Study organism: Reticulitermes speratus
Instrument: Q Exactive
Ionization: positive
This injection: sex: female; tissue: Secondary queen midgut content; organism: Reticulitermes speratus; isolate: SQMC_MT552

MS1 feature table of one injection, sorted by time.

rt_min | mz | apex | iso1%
26.31 | 304.2336 | 2.9e4 | -
26.34 | 323.9316 | 3.1e4 | -
26.34 | 742.5833 | 2.6e4 | -
26.34 | 476.3066 | 2.5e4 | -
26.34 | 281.0999 | 2.2e4 | -
26.36 | 480.2345 | 2.3e4 | -
26.39 | 295.0036 | 7.3e4 | -
26.43 | 441.8884 | 2.6e4 | -
26.45 | 916.5697 | 3.8e4 | -
26.45 | 388.8572 | 2.4e4 | -
26.48 | 817.5480 | 9.2e4 | 54
26.48 | 304.2664 | 4.5e4 | -
26.48 | 796.6139 | 2.3e4 | -
26.50 | 838.4779 | 4.9e4 | 64
26.53 | 305.2154 | 3.0e4 | -
26.53 | 241.1224 | 2.9e4 | -
26.53 | 373.9629 | 2.2e4 | -
26.55 | 271.9164 | 3.0e4 | -
26.58 | 355.3682 | 2.7e4 | -
26.61 | 452.3219 | 2.4e4 | -
26.65 | 224.1282 | 4.3e4 | -
26.65 | 251.1278 | 3.1e4 | -
26.65 | 650.4757 | 3.0e4 | -
26.65 | 476.3065 | 2.7e4 | -
26.68 | 420.4047 | 2.2e4 | -
26.74 | 384.8387 | 2.4e4 | -
26.79 | 552.1971 | 9.9e4 | 49
26.79 | 318.9075 | 3.3e4 | -
26.81 | 364.3574 | 3.5e4 | -
26.81 | 356.9093 | 2.3e4 | -
26.84 | 414.4306 | 7.7e4 | -
26.84 | 561.4154 | 5.3e4 | 39
26.84 | 415.4341 | 3.6e4 | -
26.84 | 526.4622 | 3.6e4 | 49
26.84 | 382.8391 | 2.4e4 | -
26.90 | 612.4953 | 4.1e4 | -
26.94 | 330.9156 | 2.5e4 | -
26.96 | 440.4099 | 2.6e4 | -
26.96 | 513.8429 | 2.4e4 | -
26.96 | 752.5883 | 2.3e4 | -
26.99 | 486.3790 | 2.8e4 | -
26.99 | 472.2905 | 2.8e4 | -
26.99 | 570.4576 | 2.7e4 | -
27.02 | 399.3470 | 6.7e4 | 23
27.02 | 416.3734 | 4.6e4 | 31
27.04 | 376.3786 | 2.7e4 | -
27.04 | 434.8529 | 2.7e4 | -
27.04 | 653.4972 | 2.5e4 | -
27.07 | 934.6411 | 5.7e4 | 55
27.07 | 254.0312 | 2.4e4 | -
27.09 | 500.4460 | 3.6e4 | 48
27.12 | 776.2329 | 1.2e5 | 67
27.12 | 652.4939 | 5.0e4 | -
27.15 | 304.2664 | 4.7e4 | -
27.15 | 482.4053 | 2.5e4 | -
27.18 | 316.9861 | 3.4e4 | -
27.18 | 673.4230 | 2.6e4 | -
27.21 | 587.5123 | 4.6e4 | -
27.24 | 455.3132 | 6.2e4 | -
27.24 | 381.8411 | 2.2e4 | -
27.32 | 424.3786 | 2.6e4 | -
27.32 | 315.1414 | 2.3e4 | -
27.35 | 471.2871 | 6.5e4 | -
27.35 | 377.0186 | 3.5e4 | -
27.35 | 291.9905 | 2.3e4 | -
27.37 | 587.4307 | 6.1e4 | 41
27.40 | 344.0343 | 2.3e4 | -
27.40 | 296.9708 | 2.1e4 | -
27.45 | 708.5633 | 2.3e4 | -
27.45 | 546.4883 | 2.1e4 | -
27.49 | 304.2660 | 3.8e4 | -
27.49 | 365.8668 | 2.2e4 | -
27.54 | 385.2198 | 2.7e4 | -
27.60 | 708.4392 | 2.8e4 | -
27.62 | 401.7635 | 2.2e4 | -
27.64 | 352.3573 | 8.8e4 | 27
27.67 | 304.2665 | 4.4e4 | -
27.67 | 318.2275 | 2.6e4 | -
27.72 | 380.9486 | 2.9e4 | -
27.72 | 278.8929 | 2.4e4 | -
27.72 | 346.9839 | 2.3e4 | -
27.72 | 447.2305 | 2.2e4 | -
27.75 | 681.2532 | 2.2e4 | -
27.78 | 491.4573 | 6.1e4 | 30
27.78 | 378.9778 | 4.0e4 | -
27.78 | 555.3542 | 2.8e4 | -
27.78 | 230.1237 | 2.4e4 | -
27.78 | 547.5198 | 2.4e4 | -
27.78 | 387.9520 | 2.2e4 | -
27.81 | 341.9047 | 2.6e4 | -
27.84 | 274.0179 | 2.2e4 | -
27.87 | 462.4308 | 3.2e4 | -
27.87 | 653.4151 | 2.3e4 | -
27.90 | 222.1125 | 2.8e4 | -
27.93 | 829.5841 | 3.0e4 | -
27.95 | 304.2628 | 2.3e4 | -
27.95 | 336.9094 | 2.1e4 | -
27.97 | 696.4382 | 3.7e4 | -
28.00 | 395.2767 | 2.2e4 | -
28.03 | 338.0090 | 3.2e4 | -
28.06 | 882.5708 | 3.0e4 | -
28.06 | 304.2336 | 2.9e4 | -
28.06 | 335.2219 | 2.8e4 | -
28.09 | 239.1640 | 2.5e4 | -
28.09 | 435.3600 | 2.3e4 | -
28.12 | 321.2060 | 3.0e4 | -
28.14 | 304.2665 | 4.2e4 | -
28.19 | 513.8435 | 4.2e4 | -
28.19 | 393.3152 | 2.3e4 | -
28.21 | 319.0548 | 2.3e4 | -
28.26 | 480.4050 | 3.1e4 | -
28.26 | 249.2060 | 2.5e4 | -
28.28 | 381.8413 | 2.3e4 | -
28.31 | 673.5280 | 7.0e4 | -
28.31 | 398.3991 | 6.1e4 | -
28.31 | 381.3727 | 4.5e4 | -
28.31 | 239.1277 | 2.6e4 | -
28.34 | 476.3072 | 3.5e4 | -
28.34 | 379.0977 | 3.4e4 | -
28.34 | 310.9774 | 3.0e4 | -
28.34 | 740.4643 | 2.9e4 | -
28.34 | 609.3891 | 2.8e4 | -
28.34 | 232.1695 | 2.6e4 | -
28.34 | 355.2843 | 2.2e4 | -
28.37 | 622.3723 | 6.0e4 | -
28.37 | 677.4939 | 5.4e4 | -
28.37 | 304.2300 | 4.5e4 | -
28.37 | 335.9712 | 2.9e4 | -
28.37 | 362.0454 | 2.2e4 | -
28.40 | 708.4750 | 1.0e5 | 29
28.40 | 473.2820 | 9.6e4 | -
28.40 | 761.3857 | 8.8e4 | -
28.40 | 790.5178 | 3.9e4 | -
28.40 | 399.3470 | 3.5e4 | -
28.40 | 330.0084 | 3.5e4 | -
28.40 | 274.9389 | 3.4e4 | -
28.40 | 320.2067 | 3.2e4 | -
28.40 | 345.9395 | 3.2e4 | -
28.40 | 526.4622 | 3.1e4 | -
28.40 | 434.8532 | 2.6e4 | -
28.40 | 234.9464 | 2.5e4 | -
28.40 | 229.1434 | 2.4e4 | -
28.40 | 243.0427 | 2.3e4 | -
28.40 | 356.9093 | 2.2e4 | -
28.40 | 422.1032 | 2.1e4 | -
28.40 | 681.2530 | 2.1e4 | -
28.44 | 533.3405 | 1.1e5 | 36
28.44 | 621.3712 | 9.2e4 | -
28.44 | 220.9346 | 8.8e4 | -
28.44 | 547.5203 | 8.3e4 | -
28.44 | 453.2064 | 4.3e4 | -
28.44 | 342.9625 | 3.5e4 | -
28.44 | 446.2909 | 3.5e4 | -
28.44 | 285.2060 | 3.4e4 | -
28.44 | 319.8716 | 2.8e4 | -
28.44 | 302.9713 | 2.7e4 | -
28.44 | 388.8572 | 2.7e4 | -
28.44 | 276.1210 | 2.1e4 | -
28.47 | 329.1206 | 4.3e4 | -
28.47 | 373.9008 | 3.0e4 | -
28.47 | 258.8994 | 2.9e4 | -
28.47 | 251.1642 | 2.4e4 | -
28.47 | 489.3984 | 2.4e4 | -
28.50 | 350.0602 | 3.6e4 | -
28.50 | 380.0166 | 3.5e4 | -
28.50 | 290.9125 | 3.3e4 | -
28.50 | 339.3450 | 2.7e4 | -
28.50 | 283.2254 | 2.4e4 | -
28.52 | 311.9457 | 2.1e4 | -
28.54 | 302.9338 | 3.6e4 | -
28.60 | 277.9099 | 2.6e4 | -
28.60 | 293.8841 | 2.2e4 | -
28.63 | 513.8424 | 2.1e4 | -
28.65 | 357.2359 | 2.7e4 | -
28.65 | 448.3507 | 2.6e4 | -
28.71 | 485.3030 | 2.4e4 | -
28.74 | 670.2423 | 2.9e4 | 47
28.79 | 288.9221 | 7.7e4 | -
28.79 | 684.5410 | 2.8e4 | -
28.79 | 401.7638 | 2.2e4 | -
28.84 | 319.8716 | 2.1e4 | -
28.87 | 615.4869 | 3.6e4 | -
28.87 | 441.2977 | 3.6e4 | -
28.87 | 314.9434 | 2.5e4 | -
28.87 | 313.1433 | 2.5e4 | -
28.87 | 365.8664 | 2.4e4 | -
28.90 | 304.2665 | 4.9e4 | -
28.90 | 384.8384 | 2.4e4 | -
28.90 | 303.2167 | 2.1e4 | -
28.94 | 383.3310 | 4.0e4 | -
28.94 | 251.1853 | 2.7e4 | -
28.94 | 373.9629 | 2.5e4 | -
28.97 | 480.4046 | 7.3e4 | -
28.97 | 509.3242 | 3.2e4 | -
28.97 | 319.0549 | 3.2e4 | -
28.97 | 380.9487 | 2.7e4 | -
28.97 | 555.3537 | 2.5e4 | -
29.00 | 431.2384 | 3.3e4 | -
29.00 | 387.9521 | 2.2e4 | -
29.03 | 315.2529 | 5.9e4 | -
